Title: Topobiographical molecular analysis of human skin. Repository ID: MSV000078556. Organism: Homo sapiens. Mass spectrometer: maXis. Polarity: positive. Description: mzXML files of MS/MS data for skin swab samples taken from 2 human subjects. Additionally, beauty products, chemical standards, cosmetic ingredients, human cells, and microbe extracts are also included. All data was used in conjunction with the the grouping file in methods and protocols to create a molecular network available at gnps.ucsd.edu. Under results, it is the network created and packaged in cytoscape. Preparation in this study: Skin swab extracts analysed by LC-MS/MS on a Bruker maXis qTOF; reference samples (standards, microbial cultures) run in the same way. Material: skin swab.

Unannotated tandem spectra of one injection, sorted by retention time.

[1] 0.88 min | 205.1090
- HIGH (>40%): 188.0708
- MID (10-40%): 146.0601	115.0548	144.0802
- LOW (<10%): 189.0745	143.0724	118.0653	159.0894	132.0807	130.0644	117.0585	142.0643	170.0565

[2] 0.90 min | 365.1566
- HIGH (>40%): 205.0960	155.0540	153.0257	188.0645	250.0833	203.0525	103.0225	158.9426	263.2464	285.2750	342.1692

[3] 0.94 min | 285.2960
- HIGH (>40%): 125.0924	131.1017	135.1164	209.1922	163.1469	121.1014	215.2041
- MID (10-40%): 117.0919	109.0997	139.1115	167.1430	200.1732	229.2122	130.9648	153.1290	229.2601	268.9904	283.1544	127.1479	149.1303	182.1675	202.1895	265.2507	97.0987	191.1715	198.8926	193.2028	201.1812

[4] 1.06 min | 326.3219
- HIGH (>40%): 285.2797
- MID (10-40%): 267.2677	303.2860	286.2846	109.1003
- LOW (<10%): 139.1500	95.0894	243.1183	145.1186	116.0808	103.0761	137.1349	177.1645	281.1238	313.0607	229.2271	249.2584	283.2546	163.1664	198.1923	268.2728	123.1170	127.1076	135.1177	167.1367	247.2462	311.2517	173.1530

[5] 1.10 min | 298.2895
- HIGH (>40%): 257.2472
- MID (10-40%): 239.2372	258.2475	275.2572	103.0750	137.1333	125.1338
- LOW (<10%): 95.0851	276.2611	97.1017	163.0778	259.2546	109.1009	117.0903	137.0635	238.2418	173.1507	187.1688	289.2654	123.1111	125.0937	127.1456	149.0335	233.9953	277.2619	111.0785	220.2177	223.2076

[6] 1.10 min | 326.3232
- HIGH (>40%): 285.2779
- MID (10-40%): 286.2815	303.2884	267.2675	95.0874	305.2903	123.1143	201.1845
- LOW (<10%): 138.1433	287.2829	143.1049	155.1729	195.1781	187.1697	131.1036	109.1011	141.0939	116.9607	251.0495	304.2917	108.9079	129.0945	205.1744	227.0797	249.2603	250.2657	97.0615	125.0937

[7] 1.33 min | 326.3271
- HIGH (>40%): 285.2772
- MID (10-40%): 303.2903	286.2854	287.2853	267.2663
- LOW (<10%): 95.0836	304.2960	163.0343	187.1575	117.0855	108.9952	148.0474	165.1660	267.2976	153.0923	183.0918	254.9107	129.0890	166.0692	220.8792	245.8945	266.2585	294.0292	317.2983	97.1007	125.1005	139.1501	149.1301

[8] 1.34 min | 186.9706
- HIGH (>40%): 146.0600
- MID (10-40%): 144.0795	163.9413	142.0661	141.0928	147.0637	115.0533	117.0596	118.0628
- LOW (<10%): 170.0849	116.0577	129.0538	131.0923	101.9699	118.9441	127.9855	135.9556	145.0007	150.9498	181.9484	114.0548	114.9718	132.0798	89.0336	96.9518	120.9767	121.1035	123.0762

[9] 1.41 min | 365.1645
- HIGH (>40%): 243.0997	262.1639	268.0652	123.0410	245.1312	297.0299	307.9039	316.2416	341.2323
- MID (10-40%): 205.0264	283.0304	344.0845	349.2484	167.0699	140.0450	299.0722	363.1158

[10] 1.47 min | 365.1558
- HIGH (>40%): 285.2778	123.1138	275.8618	322.1272
- MID (10-40%): 243.1214	323.2200

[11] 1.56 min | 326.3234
- HIGH (>40%): 285.2771
- MID (10-40%): 267.2659	303.2897	286.2824
- LOW (<10%): 220.1205	125.0960	154.1692	97.1007	137.9659	153.1267	233.2054	307.9667	139.0586	303.2573	165.9975	173.1504	175.9952	183.0945	278.1184	152.1565	154.9205	187.9961	192.1817	199.1703	201.1787	249.2573	283.0304	287.2807

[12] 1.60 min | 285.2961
- HIGH (>40%): 219.1923	229.2160	283.1542	103.0742	135.1147	149.1302	139.1125	121.0977	181.1171	125.0928
- MID (10-40%): 229.1397	113.0612	245.0689	258.1012	97.1000	109.1031	266.2609	102.9358	225.1038	173.1611	223.1988	130.0949	159.1383	201.1844	247.0493	112.1224	267.0505	167.1460

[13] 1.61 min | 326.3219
- HIGH (>40%): 285.2796
- MID (10-40%): 286.2809	303.2879	95.0865	187.1699	268.2711	139.1125
- LOW (<10%): 163.1485	247.2366	145.1232	249.2616	111.1142	304.2882	201.1851	267.2668	181.0877	265.2569	103.0750	137.1323	181.1605	181.0610	296.0165	191.1798	193.1918	282.1447	123.1150	187.0704	250.2596

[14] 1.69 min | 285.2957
- HIGH (>40%): 103.0746	201.1843	111.1158	173.1507	111.0788	265.2507	177.1617	191.1789	167.1452	215.1969	123.1159	139.1077
- MID (10-40%): 122.1032	125.0950	217.0868	153.1320	204.0369	149.1237	225.0173	225.1141	97.0993	109.1030	159.1357	243.2453	265.0690	266.2570	117.0923	135.9277

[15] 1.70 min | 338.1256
- HIGH (>40%): 257.2394	241.0703	295.3566	219.1363	277.2105

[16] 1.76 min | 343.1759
- HIGH (>40%): 163.0749
- MID (10-40%): 105.0331	164.0735	294.9433
- LOW (<10%): 286.2840	325.0866	197.9600	181.0876	341.2835	327.0845	106.0346	183.1026

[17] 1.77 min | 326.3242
- HIGH (>40%): 285.2777
- MID (10-40%): 286.2836	267.2664	303.2860	304.2968
- LOW (<10%): 249.2603	121.0999	95.0882	233.2205	123.1181	181.1599	266.2550	103.0744	167.1366	226.0144	257.2426	265.2526	268.2748	291.1451	198.2258	223.2433	209.1890	287.2893	141.1659	193.1961	215.1983

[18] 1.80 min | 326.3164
- HIGH (>40%): 285.2779
- MID (10-40%): 303.2878	286.2806	304.2933	267.2617
- LOW (<10%): 95.0836	89.0580	125.0960	245.2183	107.0836	117.0876	205.1744	282.0412	109.1010	143.1034	185.1582	243.2334	282.1855	307.1856	193.1959	137.1276

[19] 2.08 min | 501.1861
- HIGH (>40%): 177.1153	361.1031	260.0693	259.0859	427.1244	423.2299	208.9738	316.1144	413.0987	130.9808	185.0798	233.1265	277.1048	334.1047	435.1411	445.6551	479.6812	499.2672	337.1005

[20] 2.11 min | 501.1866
- HIGH (>40%): 137.0608	185.0879	281.1039	205.1119	225.1159	234.9942	377.1298	424.5112	498.1566	171.1133	179.0681	186.0847	479.7336	117.0726	127.0852	133.0527	180.9139	459.0465	498.9120

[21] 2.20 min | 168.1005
- HIGH (>40%): 149.1176
- MID (10-40%): 117.0905	132.0608	150.1195
- LOW (<10%): 131.1060	132.1095	103.0407	99.0400	145.0342	125.0609	151.1208	112.9914	149.9671	166.1446	130.0042	152.0780	126.9530	144.9983	153.0628	166.1256

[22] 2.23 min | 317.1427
- HIGH (>40%): 171.0992
- MID (10-40%): 149.0592	209.0791	263.0908	172.1012	197.0797
- LOW (<10%): 281.1025	105.0333	282.1048	182.0592	167.0733	251.0886	194.0558	173.0694	211.0512	227.0923	300.1151	102.0901	185.0880	159.1183	221.0820	277.1711	151.0412	167.0340	168.0737	184.0697	203.0670	220.0999

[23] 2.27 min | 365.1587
- HIGH (>40%): 171.1030	167.0675	327.1893	123.0411	137.1219	250.0491	106.0370	186.0821	198.0862	210.1598	267.9906	304.1603	313.1031	333.1323
- MID (10-40%): 137.0670

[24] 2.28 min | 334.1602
- HIGH (>40%): 149.0592	188.0714	167.0709
- MID (10-40%): 137.0590	205.0969	123.0428	284.0146	115.0528	219.0187	317.1227	172.1055	318.1254	174.1302	180.0832	185.0582	187.1438	262.0835	226.1012	121.0686	146.0728	170.0639	283.0973	299.0584	183.0461	232.0683	271.0981	94.0435	117.0597

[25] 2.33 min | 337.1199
- HIGH (>40%): 282.0814	275.0303	186.0820	315.9872	241.1013	219.0864	254.1019	228.0637	293.0822	335.1784

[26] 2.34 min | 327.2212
- HIGH (>40%): 285.2783	286.2816
- MID (10-40%): 267.2705	287.2835	303.2903	133.0841	288.2865
- LOW (<10%): 186.0711	225.1128	107.0473	109.0984	125.1049	157.1208	178.1116	286.0084	181.1653	183.0030	201.1916	325.1386	122.0111	177.1138	192.9984	144.9576	193.1918	265.2634	103.0737	113.1312	117.0898

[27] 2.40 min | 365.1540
- HIGH (>40%): 145.0318	279.1572	348.3053	133.0802	159.0907	267.2683	258.0341	329.2132	167.0262	243.1026	311.1228	313.1024	349.1310

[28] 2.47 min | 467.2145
- HIGH (>40%): 287.1489	283.1561	243.0845	256.1279
- MID (10-40%): 151.0745	408.2601	446.9614	110.0584	137.0590	156.0684	301.0583	312.1398	355.1698	223.1009	276.0435	133.0641	143.1131	155.0715	163.0750	283.1263	286.1194	187.1385	340.0948	321.1115	338.1935	281.1396	465.1810	305.1002

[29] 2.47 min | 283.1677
- HIGH (>40%): 281.1336	139.1078	269.0916	199.1171	247.2413	133.0848	165.0562	215.0354	251.0857	236.0712	173.1520	189.9914	266.1489	151.0794	195.1755	231.1431	245.2309	265.1385	113.1331	229.1248	268.0783	153.0514	249.1349
- MID (10-40%): 135.1189	229.2153

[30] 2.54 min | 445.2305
- HIGH (>40%): 265.1415
- MID (10-40%): 247.1309	267.1479	158.0717	144.0900	266.1463
- LOW (<10%): 389.1895	344.1324	395.2175	91.0560	191.1000	285.1348	321.6884	133.1054	248.1348	293.0787	402.8826	172.1003	311.2200	129.1284	181.1225	264.9105	384.0684	415.1782	117.0682	131.0831	142.0804	161.0981
